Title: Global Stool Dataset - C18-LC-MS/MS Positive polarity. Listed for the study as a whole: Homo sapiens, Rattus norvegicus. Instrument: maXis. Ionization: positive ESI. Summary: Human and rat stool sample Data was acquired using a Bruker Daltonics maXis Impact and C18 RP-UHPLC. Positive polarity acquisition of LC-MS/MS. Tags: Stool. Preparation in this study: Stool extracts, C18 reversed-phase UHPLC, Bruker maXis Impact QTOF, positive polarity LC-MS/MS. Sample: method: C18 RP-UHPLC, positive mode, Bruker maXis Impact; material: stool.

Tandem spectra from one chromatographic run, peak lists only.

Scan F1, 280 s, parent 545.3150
<mz_values>114.1268 120.0814 133.0846 137.0569 159.0893 164.0699 183.1504 191.0760 213.1248 215.1351 239.1474 255.0702 255.1232 401.1770 423.1222 424.0917 464.1700 530.1978</mz_values>
<intensity_values>10000 1921 2561 1699 1699 2229 2783 2328 1675 1786 1724 1871 1749 1737 2734 2168 1885 1675</intensity_values>

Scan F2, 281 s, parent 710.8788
<mz_values>120.0815 136.0787 217.1310 219.1495 220.1526 233.1644 245.1293 247.1431 248.1462 258.1131 261.1262 300.1147 360.2274 457.2310 517.3074 557.2300 708.3081 709.3295</mz_values>
<intensity_values>2590 1007 2288 3853 1226 1281 1019 10000 2251 1031 1244 1019 3538 2349 1104 1080 1086 1044</intensity_values>

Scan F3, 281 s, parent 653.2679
<mz_values>120.0785 128.1067 129.1027 131.0497 145.1329 146.1331 163.0728 179.0351 185.1656 231.1118 271.0950 299.1494 301.1072 461.1202 463.1325 491.1364 509.1496 651.2708</mz_values>
<intensity_values>1197 5415 1510 1698 10000 2686 1510 4355 1461 1246 1392 1288 1252 1615 1343 1552 1301 1134</intensity_values>

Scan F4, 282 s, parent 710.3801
<mz_values>120.0828 219.1477 233.1301 233.1615 245.1214 247.1434 248.1448 342.2113 360.2254 361.2277 379.1411 397.1605 408.7122 457.2291 457.7323 507.2975 654.2737 707.2905</mz_values>
<intensity_values>2966 7246 1041 1312 1591 10000 1267 1066 3213 1926 1157 1041 1228 1681 1687 1170 1318 1047</intensity_values>

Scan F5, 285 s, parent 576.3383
<mz_values>120.0799 133.0811 159.0895 180.1021 186.1110 201.1239 217.1353 219.1394 227.1710 229.1078 230.1081 231.1096 249.1182 288.0826 328.1684 463.2534 574.2269 576.3417</mz_values>
<intensity_values>3262 2908 2214 1984 2595 2703 2949 2323 2188 10000 2256 2283 2092 2161 2039 2622 3030 3708</intensity_values>

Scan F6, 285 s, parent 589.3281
<mz_values>111.0425 124.0753 131.0478 133.0858 137.0596 151.0892 155.0709 166.0811 196.0684 201.1188 229.1085 230.1116 264.1333 330.1384 570.2306 586.2158 586.3074 587.3087</mz_values>
<intensity_values>1228 1581 1395 1122 1246 1405 1776 1307 1210 1149 10000 2534 1290 1616 1351 1140 1493 1829</intensity_values>

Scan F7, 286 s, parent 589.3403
<mz_values>133.0856 136.0736 137.0598 155.0694 177.1094 186.1030 202.0842 215.1388 223.1420 229.1078 230.1098 271.1212 299.1388 422.2095 423.2240 431.1806 513.1652 587.2376</mz_values>
<intensity_values>1639 801 1029 1080 1346 1697 1124 978 870 10000 1753 870 1594 2064 909 870 984 1137</intensity_values>

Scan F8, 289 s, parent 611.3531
<mz_values>101.0598 111.0422 133.0868 137.0592 155.0696 159.0897 166.0842 173.0781 177.1099 199.0978 218.0845 229.1064 236.0906 271.0980 287.1395 343.1624 466.1599 609.3140</mz_values>
<intensity_values>3220 3240 10000 3259 2764 2922 2883 3162 2981 3479 4116 3977 3916 3042 3977 3777 2842 5190</intensity_values>

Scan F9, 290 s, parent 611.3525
<mz_values>133.0851 137.0580 153.0627 155.0701 161.0557 166.0869 177.1099 197.1252 219.1253 242.1462 284.1407 300.1678 343.1675 344.1688 346.1586 351.0773 608.3140 609.3174</mz_values>
<intensity_values>10000 3972 5732 4934 4426 3625 4854 3787 4026 3948 4854 3894 7412 4692 3867 4934 6558 5547</intensity_values>

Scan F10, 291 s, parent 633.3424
<mz_values>110.0709 133.0863 155.0683 177.1126 229.1115 275.0926 301.1167 303.1728 331.0905 343.1626 372.1913 439.2407 565.1898 630.3350 630.8287 631.2960 631.3309 633.3359</mz_values>
<intensity_values>2905 7471 3137 2656 5347 2764 3013 2585 3174 8271 2620 3352 2460 3958 4617 2495 5381 10000</intensity_values>

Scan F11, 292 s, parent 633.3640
<mz_values>111.0433 121.0306 133.0847 136.0771 155.0706 177.1124 229.1056 244.1210 311.0875 343.1659 344.1635 347.1546 349.1805 508.2103 630.2584 630.3306 630.8337 631.3286</mz_values>
<intensity_values>7374 4305 8195 5052 3942 5747 10000 3891 4408 7574 4356 4279 5026 4382 5411 3891 5385 7038</intensity_values>

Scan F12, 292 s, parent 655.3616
<mz_values>133.0835 136.0748 143.1175 177.1212 180.1029 189.1240 215.1431 229.1047 251.0953 258.1078 305.1528 363.1168 368.1400 437.2281 509.1721 652.3407 652.8433 653.3415</mz_values>
<intensity_values>8504 4781 3622 4658 4187 3917 3498 5518 3399 3475 3719 3277 4755 3450 3252 9878 7906 10000</intensity_values>

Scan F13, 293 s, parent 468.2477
<mz_values>110.0709 120.0801 123.0433 156.0763 211.1222 225.1386 271.1432 273.1154 282.1058 283.1560 285.1586 286.1604 343.1657 344.1707 345.1191 345.1747 346.1804 468.2500</mz_values>
<intensity_values>385 399 375 356 322 654 764 326 403 551 1835 402 1710 10000 424 2321 513 1373</intensity_values>

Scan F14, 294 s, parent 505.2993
<mz_values>137.0579 151.0731 152.1079 154.0506 167.0747 177.1071 180.1011 186.1017 199.1489 202.0861 203.1404 209.1251 229.1127 245.1134 253.1425 277.1274 361.1815 505.3032</mz_values>
<intensity_values>3228 3259 9023 2488 2930 2551 5293 2788 2268 2410 2300 3071 2961 4141 2236 2457 2378 10000</intensity_values>

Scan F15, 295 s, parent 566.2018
<mz_values>131.0482 150.0909 162.0662 163.0701 180.1029 193.0839 210.1108 218.0787 219.0642 236.0889 271.0960 368.1109 369.1194 386.1244 387.1325 518.1744 548.1886 566.1997</mz_values>
<intensity_values>1742 1711 2285 1923 2112 2255 2323 2700 2964 5278 2142 1863 1877 2119 1946 1711 1606 10000</intensity_values>

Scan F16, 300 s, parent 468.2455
<mz_values>110.0691 121.0632 123.0434 137.0585 149.0583 153.0167 156.0765 223.1064 225.1363 259.0593 271.1395 285.1570 286.1605 287.0561 343.1645 344.1695 345.1711 468.2429</mz_values>
<intensity_values>1053 2727 6553 978 2910 1023 1394 735 619 963 880 2319 729 632 2113 10000 2097 1029</intensity_values>

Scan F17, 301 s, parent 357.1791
<mz_values>96.0433 120.0799 128.0472 146.0598 147.0590 152.1445 166.0829 182.0806 208.1118 213.1039 238.0761 247.0595 266.1190 281.1851 283.0605 327.1908 355.1666 357.1761</mz_values>
<intensity_values>6484 10000 1444 7705 1515 2637 2708 1707 1232 1323 1394 1777 1484 1859 1243 1647 1333 3696</intensity_values>

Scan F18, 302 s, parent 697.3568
<mz_values>120.0799 133.0852 137.0567 155.0711 172.1137 177.1111 207.1108 217.1352 218.1372 235.1048 245.1315 279.1687 304.1230 314.1501 332.1609 347.1667 383.1659 697.3497</mz_values>
<intensity_values>5435 6729 4795 3120 4060 2915 4482 10000 4045 4373 8584 6582 3093 4224 3230 2874 2629 6484</intensity_values>

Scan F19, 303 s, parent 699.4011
<mz_values>111.0432 120.0799 121.0792 133.0852 155.0697 177.1091 207.1093 217.1335 239.1485 245.1308 246.1350 265.1658 279.1694 304.1278 314.1489 696.2508 696.3543 697.3295</mz_values>
<intensity_values>2788 3960 2542 10000 4653 4700 3806 8257 2496 3298 2203 2327 2742 3113 2788 2712 3188 2881</intensity_values>

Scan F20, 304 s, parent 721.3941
<mz_values>119.0471 133.0846 137.0551 155.0661 167.0905 177.1114 187.0999 199.0909 213.1610 261.1234 305.1601 328.1328 329.1565 363.1251 718.3735 719.2765 719.3721 721.3842</mz_values>
<intensity_values>1697 3540 1697 2473 1803 3870 1658 1605 1566 1855 2368 1514 2106 1644 4236 1855 3013 10000</intensity_values>

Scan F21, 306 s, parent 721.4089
<mz_values>127.0792 133.0829 136.0764 137.0578 153.0508 155.0706 175.0946 177.1108 180.0986 182.0868 195.1184 195.1300 199.0933 315.1556 329.0902 376.1104 401.2275 719.3922</mz_values>
<intensity_values>2157 10000 2413 2432 2815 2761 2742 6948 4424 2322 2175 2212 2651 2542 2322 2194 2230 2871</intensity_values>

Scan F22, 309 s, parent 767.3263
<mz_values>121.0274 124.0770 137.0561 153.0182 192.0974 291.0647 315.1353 323.0902 324.0940 422.1554 437.1685 438.1692 439.1826 440.1852 465.2515 531.2101 559.2076 765.4121</mz_values>
<intensity_values>2131 867 826 804 1169 1237 1002 7798 1927 1539 2153 939 10000 2177 781 1675 3933 4329</intensity_values>

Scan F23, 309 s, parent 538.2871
<mz_values>110.0704 147.1103 159.0747 173.1272 175.0685 183.1100 185.0543 187.0714 201.1220 203.0666 225.0978 274.0998 300.0808 301.0801 318.0921 333.2129 389.1270 470.2734</mz_values>
<intensity_values>2993 1101 1421 10000 1522 1310 2336 1171 1582 3425 986 1476 2393 1023 2328 1004 1486 1670</intensity_values>

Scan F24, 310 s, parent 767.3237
<mz_values>121.0278 192.1004 201.0500 298.1051 315.1320 323.0896 324.0910 325.1036 422.1573 423.1591 435.1549 437.1699 439.1848 440.1883 531.2136 559.2031 560.2076 765.4131</mz_values>
<intensity_values>2130 679 531 964 2076 1952 483 583 2847 667 995 558 10000 3376 841 3391 1559 1279</intensity_values>

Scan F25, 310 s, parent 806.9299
<mz_values>133.0825 136.0738 155.0681 173.1289 177.1068 180.1029 199.0936 201.1222 203.0681 264.1390 295.1673 313.1460 349.1883 365.1404 418.1790 430.1867 481.2602 589.2546</mz_values>
<intensity_values>4580 2605 5000 10000 2737 4263 2764 7866 3843 2764 3079 2791 3237 2791 2683 2683 2710 2710</intensity_values>

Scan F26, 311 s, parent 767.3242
<mz_values>121.0274 133.0839 192.1012 209.1267 298.1050 315.1327 316.1354 323.0896 325.1068 421.1763 422.1581 423.1607 435.1516 439.1836 440.1866 441.1917 559.2022 560.2064</mz_values>
<intensity_values>1982 409 493 399 710 2120 641 1409 607 411 2822 701 575 10000 3010 784 2720 1326</intensity_values>

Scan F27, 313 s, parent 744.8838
<mz_values>151.0726 166.0850 173.1276 180.1003 183.1080 200.1380 201.1216 228.1364 230.1120 231.0926 341.1471 343.1506 358.1606 412.2127 457.1944 527.2402 742.3035 742.3430</mz_values>
<intensity_values>1881 4690 2397 1827 2119 10000 2583 2847 1960 2715 2769 2993 1841 1748 2463 3232 2198 2742</intensity_values>

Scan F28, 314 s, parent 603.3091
<mz_values>120.0825 136.0833 155.0651 166.0850 230.1173 270.1425 293.1349 313.1487 314.1528 358.1466 359.1551 361.1325 363.0994 391.1955 463.2096 464.2263 601.2548 601.3323</mz_values>
<intensity_values>553 531 597 1345 566 522 531 10000 2559 858 2244 743 602 553 593 801 655 580</intensity_values>

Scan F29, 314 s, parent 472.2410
<mz_values>124.0745 166.0855 168.0638 180.1005 181.1046 303.1689 328.1144 346.1313 347.1584 348.1578</mz_values>
<intensity_values>894 579 735 10000 1429 1490 698 875 1578 584</intensity_values>

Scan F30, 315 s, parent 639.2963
<mz_values>166.0840 179.0335 180.0945 183.1451 259.1153 274.1048 291.1670 313.0592 345.1428 346.1461 395.1373 452.1675 461.1259 469.2180 470.2259 491.1249 637.2867 639.2915</mz_values>
<intensity_values>1036 624 1151 491 954 484 481 488 10000 3181 549 631 832 524 1345 667 585 922</intensity_values>

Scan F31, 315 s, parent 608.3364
<mz_values>124.0750 163.0848 169.0946 180.1010 181.0980 182.0962 303.1686 304.1688 306.1776 307.1832 343.1630 344.1723 359.1587 360.1632 464.2152 466.2267 467.2361 471.2497</mz_values>
<intensity_values>727 681 1171 10000 4021 866 6387 994 2045 556 711 655 1836 909 802 711 580 516</intensity_values>

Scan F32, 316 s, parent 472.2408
<mz_values>123.0844 135.0395 153.0174 166.0840 168.0660 180.1002 181.1030 186.1056 195.0262 272.1321 303.1676 328.1160 329.1235 345.1484 346.1270 346.1725 347.1524 348.1491</mz_values>
<intensity_values>923 1149 2438 1730 2067 10000 1085 1155 1080 975 2426 2328 1456 1080 3442 946 2037 1300</intensity_values>

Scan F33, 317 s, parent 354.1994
<mz_values>107.0455 108.0509 116.0685 127.0851 130.0632 141.1000 143.0801 145.0983 146.0563 147.0395 157.0894 159.0872 184.1040 188.0712 190.1292 211.1437 295.1065 310.1066</mz_values>
<intensity_values>1022 862 1484 1085 898 845 10000 871 1840 978 1067 1111 809 2418 809 4329 1111 978</intensity_values>

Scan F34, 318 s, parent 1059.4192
<mz_values>141.0491 155.0677 166.0841 205.1016 269.0848 291.1666 343.1585 344.1608 403.1483 467.2418 591.3123 592.3268 593.3329 811.2638 812.2635 813.2787 936.3643 1059.4191</mz_values>
<intensity_values>684 2146 1777 696 725 1237 1707 797 737 803 7642 2479 2123 6987 2343 1320 743 10000</intensity_values>

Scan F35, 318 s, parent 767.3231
<mz_values>121.0274 166.0840 200.1367 209.0826 240.0953 298.1084 315.1296 323.0863 325.1082 343.1581 357.2011 422.1528 431.2191 439.1841 440.1834 533.2327 559.2021 647.3027</mz_values>
<intensity_values>3313 4062 2625 2529 2375 4194 3486 2834 3545 4885 2356 4731 2778 10000 2893 2356 5977 5151</intensity_values>

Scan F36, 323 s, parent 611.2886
<mz_values>110.0712 123.0767 124.0855 139.0951 180.0997 253.1101 265.1091 283.1190 343.1607 365.1453 366.1454 466.2363 489.2126 490.2332 491.2210 506.1947 591.3105 611.2857</mz_values>
<intensity_values>2358 1981 4084 1301 2029 1466 1954 3665 3601 10000 2072 1412 1317 1726 1328 1354 1832 6353</intensity_values>

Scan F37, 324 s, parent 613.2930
<mz_values>110.0697 124.0856 144.0452 180.1013 202.0807 245.1125 265.1085 283.1201 284.1167 321.1547 322.1577 343.1626 365.1447 366.1467 490.2308 491.2285 611.2853 613.2950</mz_values>
<intensity_values>1532 1453 1349 1092 1153 1392 1708 2373 1324 2056 1220 2905 10000 2861 3630 1532 3850 4038</intensity_values>

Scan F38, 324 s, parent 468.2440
<mz_values>123.0428 147.0421 149.0221 149.0601 153.0167 167.0313 180.0990 195.0266 241.0485 257.0407 257.0829 258.0481 303.1716 341.1435 346.1237 365.1072 405.0892 423.1069</mz_values>
<intensity_values>2202 3054 4031 2527 10000 3303 4976 4355 2202 2325 2357 3240 2883 2590 2341 2651 2295 2372</intensity_values>

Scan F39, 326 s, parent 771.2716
<mz_values>124.0756 166.0833 328.0802 329.0853 330.0930 331.0974 453.1562 482.1424 483.1452 574.1663 575.1650 630.1971 646.1938 647.1994 648.2026 649.2012 650.2156 771.2723</mz_values>
<intensity_values>375 362 1184 477 1038 419 665 2130 1153 1005 386 384 1027 6006 3020 1129 456 10000</intensity_values>

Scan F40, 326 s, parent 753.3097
<mz_values>121.0271 180.0982 192.1013 209.1273 235.1056 236.1081 293.0773 303.1701 311.0879 312.0901 337.0694 425.1714 519.2096 520.1955 520.2251 545.1898 751.3248 753.3112</mz_values>
<intensity_values>6191 1758 1641 5425 10000 1816 1411 884 7144 2111 3455 1096 947 812 703 1794 645 1024</intensity_values>

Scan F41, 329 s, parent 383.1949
<mz_values>124.0789 157.1025 159.1147 180.0999 189.0615 215.0952 216.0992 231.0623 233.1322 258.1103 259.1194 260.1268 273.1885 293.1435 303.1753 307.0820 319.1277 368.1524</mz_values>
<intensity_values>3000 3000 2524 2576 2524 3025 3250 2500 2576 8398 10000 4900 2524 2500 2725 2600 2676 2776</intensity_values>

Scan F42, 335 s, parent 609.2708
<mz_values>122.0708 123.0771 166.0854 180.1000 220.0893 237.1164 238.1195 247.0996 265.1099 266.1121 267.1042 301.1531 317.1453 358.1746 482.2322 606.3290 607.3245 609.2722</mz_values>
<intensity_values>1494 1028 406 408 860 1207 429 405 10000 2039 511 506 563 884 499 589 446 3652</intensity_values>

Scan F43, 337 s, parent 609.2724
<mz_values>120.0757 122.0705 123.0768 180.1018 220.0896 237.1128 265.1110 266.1147 301.1532 315.1304 317.1490 318.1480 359.1548 359.1672 482.2242 606.3372 607.3306 609.2718</mz_values>
<intensity_values>528 1779 940 1532 814 1653 10000 2368 1066 1075 2224 608 525 550 1081 746 645 3918</intensity_values>

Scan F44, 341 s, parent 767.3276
<mz_values>121.0274 155.0705 209.1277 235.1060 303.1679 325.1037 328.0813 330.0968 351.0832 352.0911 358.0960 453.1614 482.1439 561.2255 574.1592 646.1873 647.1960 648.2053</mz_values>
<intensity_values>3403 3369 3564 6426 1979 5557 3010 10000 4695 3054 3098 4890 3086 2043 2620 1782 9097 4761</intensity_values>

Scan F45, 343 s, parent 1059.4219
<mz_values>133.0800 136.0824 155.0699 173.0786 205.1083 648.2059 809.2469 810.2497 811.2725 812.2698 813.2661 862.3162 934.3256 935.3414 936.3522 937.3445 1057.4038 1059.4204</mz_values>
<intensity_values>575 621 927 667 662 927 836 968 5806 3584 1151 662 630 1064 699 530 1265 10000</intensity_values>

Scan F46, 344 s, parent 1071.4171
<mz_values>113.0609 155.0700 163.0685 173.0831 180.1067 182.0764 199.0962 200.0966 213.1131 249.1355 307.1730 349.1581 420.1763 823.2690 824.2759 825.2787 947.3390 1071.4144</mz_values>
<intensity_values>1102 2603 1272 2384 1425 1225 1168 1254 1405 1235 1083 1149 1083 8311 4739 3076 1567 10000</intensity_values>

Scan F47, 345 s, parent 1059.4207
<mz_values>155.0685 173.0781 493.1490 646.1891 647.2191 648.1964 809.2517 810.2595 811.2656 812.2715 813.2553 933.2932 933.3358 934.3395 935.3496 936.3432 1057.4049 1059.4207</mz_values>
<intensity_values>1396 833 815 1205 768 757 7070 3679 4731 2410 722 780 1042 838 1257 1223 9512 10000</intensity_values>

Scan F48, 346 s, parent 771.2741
<mz_values>121.0276 122.0338 192.1015 209.1275 210.1298 235.1058 236.1087 307.0970 325.1056 326.1083 327.1133 330.0921 351.0848 352.0884 560.2121 648.2061 649.2073 771.2744</mz_values>
<intensity_values>8296 1671 1866 9702 3745 10000 4031 1746 5938 4392 1987 3503 7607 3750 1866 5903 2568 6182</intensity_values>

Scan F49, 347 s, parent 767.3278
<mz_values>121.0278 192.0999 209.1274 210.1291 235.1068 236.1102 293.0787 307.0979 323.0897 325.1055 326.1074 330.0952 351.0852 352.0858 439.1811 533.2239 559.2044 767.3235</mz_values>
<intensity_values>6265 1868 7710 1038 10000 1407 1202 1449 809 7866 2000 1371 9927 1958 1018 1172 1583 1061</intensity_values>

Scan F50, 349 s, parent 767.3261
<mz_values>121.0273 192.0980 209.1269 210.1335 235.1061 236.1118 307.0919 308.1013 325.1044 326.1080 330.0940 351.0842 352.0858 427.1804 453.1641 534.2303 559.2028 767.3350</mz_values>
<intensity_values>8169 1587 7192 1611 9731 1841 1312 1250 10000 2185 4797 9028 1964 1050 1307 1385 1689 1436</intensity_values>

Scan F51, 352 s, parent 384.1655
<mz_values>107.0878 121.0272 123.0438 133.0315 137.0581 151.0397 175.0387 187.0369 195.1412 201.0563 263.0701 293.0432 295.0950 308.0650 309.0691 325.0999 351.0857 352.0888</mz_values>
<intensity_values>455 10000 789 526 1003 485 744 1088 459 792 537 644 537 7358 1122 629 2480 726</intensity_values>

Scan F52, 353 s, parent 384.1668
<mz_values>105.0720 119.0831 120.0769 121.0280 122.0337 133.0235 177.0536 187.0412 191.1043 213.0826 236.1087 291.0698 308.0665 309.0706 319.0580 351.0862 352.0886 367.1135</mz_values>
<intensity_values>1110 942 983 10000 1014 966 1438 1661 966 934 927 958 7905 2245 1637 3625 1414 1118</intensity_values>

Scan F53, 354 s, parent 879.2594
<mz_values>155.0672 166.0847 167.0880 192.1032 199.0909 273.1618 289.1578 291.1694 303.1649 317.1837 318.1855 575.1010 672.2072 673.1995 724.1676 754.1689 755.1857 756.1740</mz_values>
<intensity_values>2416 10000 1525 4392 1177 1279 1300 4873 1372 5527 2283 1218 8647 3337 1914 6982 2416 1270</intensity_values>

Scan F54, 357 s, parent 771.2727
<mz_values>155.0688 304.1161 328.0806 329.0863 330.0953 331.1003 332.1053 439.1816 440.1799 453.1605 614.1667 628.1793 645.1768 646.1903 647.1978 648.2037 769.2563 771.2705</mz_values>
<intensity_values>1150 1667 3955 2402 10000 2053 1138 1801 1186 3401 1174 1294 1813 2427 1746 2800 5044 6772</intensity_values>

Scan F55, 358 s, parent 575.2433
<mz_values>121.0283 122.0308 166.0848 180.0990 192.1001 200.1329 209.1262 252.0750 282.1107 430.0881 431.0851 448.1333 456.1357 471.1454 472.1395 555.1774 559.3052 568.1901</mz_values>
<intensity_values>10000 1241 659 724 2194 697 2107 751 860 1536 697 925 681 833 1426 670 724 681</intensity_values>

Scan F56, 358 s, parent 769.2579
<mz_values>121.0268 155.0692 308.0653 328.0808 329.0838 330.0939 332.1119 351.0871 358.0888 439.1851 440.1856 453.1636 559.2137 614.1472 645.1871 646.1788 648.1916 769.2588</mz_values>
<intensity_values>1786 2030 2146 4619 3762 10000 1829 2642 1924 6133 3098 4048 2463 2273 1903 2495 1976 8457</intensity_values>

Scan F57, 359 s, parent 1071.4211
<mz_values>155.0699 660.2079 661.2136 783.2822 823.2673 824.2701 825.2753 875.3161 946.3278 947.3360 948.3493 949.3470 1071.4174</mz_values>
<intensity_values>651 540 427 320 8760 3608 1682 332 404 641 586 289 10000</intensity_values>

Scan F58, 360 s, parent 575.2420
<mz_values>121.0278 122.0296 180.1015 183.8345 192.1002 209.1259 255.0832 259.0959 303.1664 430.0843 432.1345 448.1817 471.1375 472.1402 473.1389 498.1339 515.1189 560.2426</mz_values>
<intensity_values>10000 1024 990 839 2710 2627 814 856 814 1225 822 923 1200 1158 1241 847 965 956</intensity_values>

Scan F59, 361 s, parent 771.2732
<mz_values>166.0842 168.1010 303.1725 328.0797 329.0861 330.0955 331.1000 358.0892 427.1851 453.1637 454.1634 507.1519 646.1851 647.1948 648.2047 649.2014 769.2632 771.2704</mz_values>
<intensity_values>821 535 660 1913 1160 10000 2334 1196 583 1455 587 956 1075 1373 5293 1825 679 7080</intensity_values>

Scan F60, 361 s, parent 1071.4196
<mz_values>143.0690 155.0705 156.0707 214.1170 303.1671 329.1458 631.2970 660.2027 661.2078 663.2545 664.2322 823.2683 824.2723 825.2696 946.3152 947.3474 948.3477 1071.4171</mz_values>
<intensity_values>358 1522 384 497 425 396 425 679 425 942 508 6274 4614 893 488 731 433 10000</intensity_values>

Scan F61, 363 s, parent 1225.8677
<mz_values>337.2512 355.2625 356.2649 373.2730 374.2755 391.2831 392.2854 799.5678 817.5786 818.5821</mz_values>
<intensity_values>337 8477 2046 10000 2339 1989 558 388 703 359</intensity_values>

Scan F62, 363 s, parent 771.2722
<mz_values>166.0822 180.0996 293.2116 328.0807 329.0828 330.0957 331.1000 358.0898 363.1913 427.2601 453.1625 454.1653 646.1844 647.1989 648.2033 649.1981 769.2564 771.2709</mz_values>
<intensity_values>1362 1016 906 2086 906 10000 1628 994 901 1216 2308 994 1287 2117 4944 1340 2032 5557</intensity_values>

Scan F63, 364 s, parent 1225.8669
<mz_values>337.2497 355.2613 356.2653 373.2719 374.2753 375.2797 391.2829 392.2845 799.5667 817.5783 818.5870</mz_values>
<intensity_values>413 8813 2573 10000 2495 371 2004 640 447 844 478</intensity_values>

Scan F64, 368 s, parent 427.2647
<mz_values>147.1183 162.1118 243.0860 299.0540 301.0309 302.0377 319.2422 327.0831 335.2320 353.1008 355.1147 355.2616 356.1171 357.0935 371.1121 372.1318 411.1455 427.2642</mz_values>
<intensity_values>939 4009 1678 1884 4297 1541 1254 1165 1237 1761 6396 2937 2054 4717 2517 988 1469 10000</intensity_values>

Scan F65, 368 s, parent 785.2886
<mz_values>303.1088 328.0803 329.0855 330.0952 331.0981 358.0892 359.0951 427.1839 453.1638 628.1735 630.1944 659.2055 662.2158 753.2631 754.2628 755.2687 783.2732 785.2870</mz_values>
<intensity_values>762 3667 1545 10000 2314 1489 1237 1013 2949 753 910 762 728 4084 2744 776 3188 1884</intensity_values>

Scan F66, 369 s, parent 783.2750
<mz_values>303.1075 328.0807 329.0855 330.0961 331.0989 358.0916 359.0979 427.1826 453.1621 629.1826 630.1946 631.1992 659.1956 660.2000 753.2651 754.2668 765.2620 783.2755</mz_values>
<intensity_values>622 2451 1087 10000 1841 1514 1174 886 2817 632 677 578 850 848 3748 2313 728 3171</intensity_values>

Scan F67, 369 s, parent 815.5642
<mz_values>213.1601 245.1524 335.2357 337.2525 353.2454 354.2465 355.2612 356.2645 371.2555 372.2609 373.2715 374.2751 387.2483 389.2666 390.2701 391.2790 407.2754 408.2777</mz_values>
<intensity_values>389 433 729 629 2559 809 10000 2168 4873 1613 4502 930 566 5420 1812 484 2178 465</intensity_values>

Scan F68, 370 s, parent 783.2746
<mz_values>303.1080 328.0803 329.0886 330.0959 331.0982 358.0896 359.0977 427.1843 453.1646 628.1837 629.1862 630.1957 659.1949 660.2009 753.2641 754.2654 755.2720 783.2731</mz_values>
<intensity_values>792 4172 1420 10000 2551 1630 1265 1220 2693 774 751 1002 1965 1591 4333 2063 742 4937</intensity_values>

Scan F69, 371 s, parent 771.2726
<mz_values>155.0683 166.0846 180.0981 328.0816 329.0854 330.0955 331.0992 358.0933 427.1808 453.1625 605.2196 645.1868 646.1877 647.1954 648.2033 649.2025 769.2590 771.2734</mz_values>
<intensity_values>1193 927 956 2661 1534 10000 2131 1777 1588 2881 873 1534 4163 2651 4351 1180 3389 3494</intensity_values>

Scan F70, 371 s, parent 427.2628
<mz_values>145.1024 162.1138 206.1139 297.0367 301.0334 302.0364 327.0859 339.0864 353.1019 355.0801 355.1112 355.2601 357.0957 358.0980 369.0927 371.1096 425.1572 427.2641</mz_values>
<intensity_values>803 1476 753 1068 10000 2004 858 942 1177 1361 1127 2913 9404 1332 813 1157 853 5020</intensity_values>

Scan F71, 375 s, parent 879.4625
<mz_values>155.0701 180.0985 465.2231 507.2355 508.2433 509.2492 629.2938 630.2990 631.3115 632.3131 633.3211 634.3288 754.3724 755.3942 756.3934 757.4058 877.4476 879.4608</mz_values>
<intensity_values>590 335 646 455 858 399 1162 841 7896 3088 3516 1216 373 426 646 392 1960 10000</intensity_values>

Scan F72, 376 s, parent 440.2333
<mz_values>110.0588 124.0747 125.0831 126.0908 164.0651 166.0839 241.1350 298.1444 307.1537 315.0498 337.1055 343.1632 376.1877 390.2106 392.2197 420.2674 434.2014 435.2101</mz_values>
<intensity_values>6001 10000 6895 1257 1292 1047 1108 1108 1088 1373 1326 2352 1149 1808 1203 1693 1720 1081</intensity_values>

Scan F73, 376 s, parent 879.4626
<mz_values>166.0861 434.2031 507.2360 508.2417 628.2672 629.2930 630.2977 631.3093 632.3147 633.3232 634.3235 754.3683 755.3826 756.3978 757.3869 877.4490 879.4619</mz_values>
<intensity_values>313 362 663 944 296 737 604 9453 4497 4421 1440 302 721 592 488 970 10000</intensity_values>

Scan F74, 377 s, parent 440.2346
<mz_values>110.0594 124.0748 125.0824 126.0896 137.0613 166.0869 180.0981 289.1632 316.1518 325.1574 343.1623 344.1682 345.1762 371.1134 390.2155 391.2209 434.2008 435.2132</mz_values>
<intensity_values>3462 10000 6733 2844 883 1052 1266 1246 1317 934 4028 1837 1011 1021 1026 894 1970 1364</intensity_values>
